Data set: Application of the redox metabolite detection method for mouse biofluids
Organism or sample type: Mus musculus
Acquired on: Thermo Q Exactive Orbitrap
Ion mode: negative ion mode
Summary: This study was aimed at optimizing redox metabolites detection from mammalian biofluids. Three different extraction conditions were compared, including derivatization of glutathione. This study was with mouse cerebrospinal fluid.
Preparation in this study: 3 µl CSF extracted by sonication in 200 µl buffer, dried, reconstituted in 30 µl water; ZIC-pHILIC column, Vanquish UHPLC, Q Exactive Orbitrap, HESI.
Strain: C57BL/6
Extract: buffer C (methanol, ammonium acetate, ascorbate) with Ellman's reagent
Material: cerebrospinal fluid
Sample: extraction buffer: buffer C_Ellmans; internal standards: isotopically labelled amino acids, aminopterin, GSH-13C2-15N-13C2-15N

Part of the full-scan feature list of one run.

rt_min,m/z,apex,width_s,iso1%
8.75,165.042,6.3e6,15,5
8.77,147.031,4.1e6,36,5
8.90,367.055,5.6e6,16,14
8.92,375.041,2.9e6,10,14
8.95,94.981,2.9e6,22,-
9.00,174.018,4.7e6,28,-
9.05,175.018,1.6e7,12,-
9.05,175.033,1.2e7,12,-
9.07,87.009,7.0e6,10,-
9.07,175.016,4.4e6,19,-
9.12,394.967,4.7e7,3,17
9.12,373.042,6.5e6,27,-
9.12,306.987,3.8e6,3,11
9.12,360.049,3.5e6,25,20
9.14,113.025,3.4e6,21,-
9.17,175.026,1.6e9,22,7
9.17,115.004,5.1e7,22,5
9.19,351.059,3.3e7,21,14
9.19,359.045,2.1e7,28,-
9.19,358.049,5.4e6,28,-
9.22,175.034,1.1e7,7,-
9.22,175.037,4.4e6,10,-
9.22,129.020,2.9e6,7,-
9.29,145.063,3.4e6,10,-
9.32,394.967,7.1e7,3,15
9.32,306.987,4.9e6,3,11
9.37,175.034,5.2e6,7,-
9.42,394.968,5.3e7,3,16
9.42,306.987,4.1e6,3,13
9.44,129.020,3.2e6,16,-
9.44,94.981,2.9e6,12,-
9.54,175.032,3.5e6,6,-
9.56,394.967,2.6e7,6,16
9.87,94.981,3.1e6,18,-
9.97,394.966,2.6e8,3,17
9.97,175.025,7.1e7,7,7
9.97,306.985,2.4e7,3,12
9.97,153.997,2.0e7,7,6
9.97,257.982,1.7e7,3,13
9.97,790.942,1.0e7,5,36
9.97,426.938,3.7e6,3,16
9.97,169.992,3.4e6,7,-
9.97,375.038,3.1e6,4,11
10.08,394.966,6.7e7,4,17
10.08,306.986,5.7e6,4,13
10.08,257.982,3.0e6,4,14
10.10,87.009,5.5e6,14,-
10.17,191.020,2.6e7,28,7
10.17,147.030,2.1e7,27,5
10.17,129.020,1.5e7,27,6
10.17,209.031,6.1e6,25,7
10.21,394.967,6.5e7,4,15
10.21,409.045,7.3e6,17,-
10.21,306.987,5.6e6,4,10
10.21,391.034,4.7e6,20,15
10.21,257.983,3.1e6,4,11
10.21,427.055,2.8e6,15,14
10.39,94.981,3.0e6,9,-
10.43,394.967,7.6e7,4,16
10.43,306.986,6.3e6,4,12
10.43,257.982,3.3e6,4,13
10.43,790.945,2.9e6,9,32
10.50,94.981,2.9e6,13,-
10.53,175.026,3.1e7,17,7
10.64,394.967,5.2e7,5,17
10.64,306.987,4.5e6,5,11
10.75,394.967,3.8e7,5,16
10.75,306.987,3.1e6,4,12
10.90,135.031,1.5e7,17,-
10.90,207.016,3.3e6,15,6
11.01,394.968,6.2e7,4,16
11.01,306.988,5.7e6,4,10
11.26,394.969,6.2e7,4,16
11.26,306.988,4.3e6,4,13
11.37,394.968,1.2e8,4,16
11.37,175.026,4.7e7,15,7
11.37,306.987,1.1e7,4,11
11.37,153.998,1.1e7,9,-
11.37,257.983,8.5e6,4,15
11.37,790.946,5.2e6,9,-
11.52,394.970,2.2e7,4,15
11.66,88.988,3.5e6,7,3
11.81,175.027,1.4e7,7,7
11.85,394.971,2.1e7,7,17
12.07,394.966,2.8e7,3,15
12.10,153.997,9.4e6,26,7
12.14,197.987,6.2e7,26,-
12.14,199.983,2.8e6,26,8
12.19,394.967,2.0e7,4,17
12.21,198.991,4.7e6,26,-
12.58,175.026,3.9e7,9,6
12.58,394.968,2.8e7,4,16
12.76,198.006,6.4e6,48,7
12.90,394.967,1.2e7,4,16
13.01,394.969,3.5e7,6,16
13.01,153.998,2.9e6,9,-
13.01,306.988,2.8e6,6,13
13.12,394.970,1.1e8,4,16
13.12,175.027,4.2e7,9,6
13.12,306.989,1.0e7,4,12
13.12,257.984,8.2e6,4,13
13.12,790.951,4.5e6,9,-
13.27,175.027,3.2e7,9,7
13.27,394.970,3.0e7,3,16
13.52,394.967,4.4e7,6,17
13.52,175.026,1.8e7,11,7
13.52,306.987,3.7e6,6,13
13.65,394.967,3.6e7,4,17
13.65,306.987,3.2e6,4,12
13.96,394.968,4.4e7,4,16
13.96,306.988,3.7e6,4,11
14.40,394.966,2.1e7,10,16
14.75,410.961,5.3e6,26,15
15.08,394.968,1.5e7,3,15
15.58,394.965,9.0e6,3,16
15.91,175.025,8.9e6,9,7
16.84,394.966,1.6e7,39,16
18.22,394.966,3.1e6,4,16
18.62,394.966,3.6e6,3,15
19.25,100.986,3.3e6,9,-
19.61,140.978,5.9e6,24,-
19.61,294.905,4.4e6,30,4
19.63,162.961,8.5e6,36,-
19.63,122.968,7.7e6,23,1
19.63,100.986,7.2e6,14,-
19.68,228.932,1.1e7,32,2
19.68,188.940,8.7e6,33,-
19.68,206.951,4.6e6,36,-
19.70,334.897,5.0e6,30,4
19.70,400.869,4.9e6,32,5
19.81,100.986,6.7e6,6,-
19.91,100.987,4.9e6,8,-
20.94,394.965,4.6e7,2,17
20.94,306.985,3.7e6,2,13
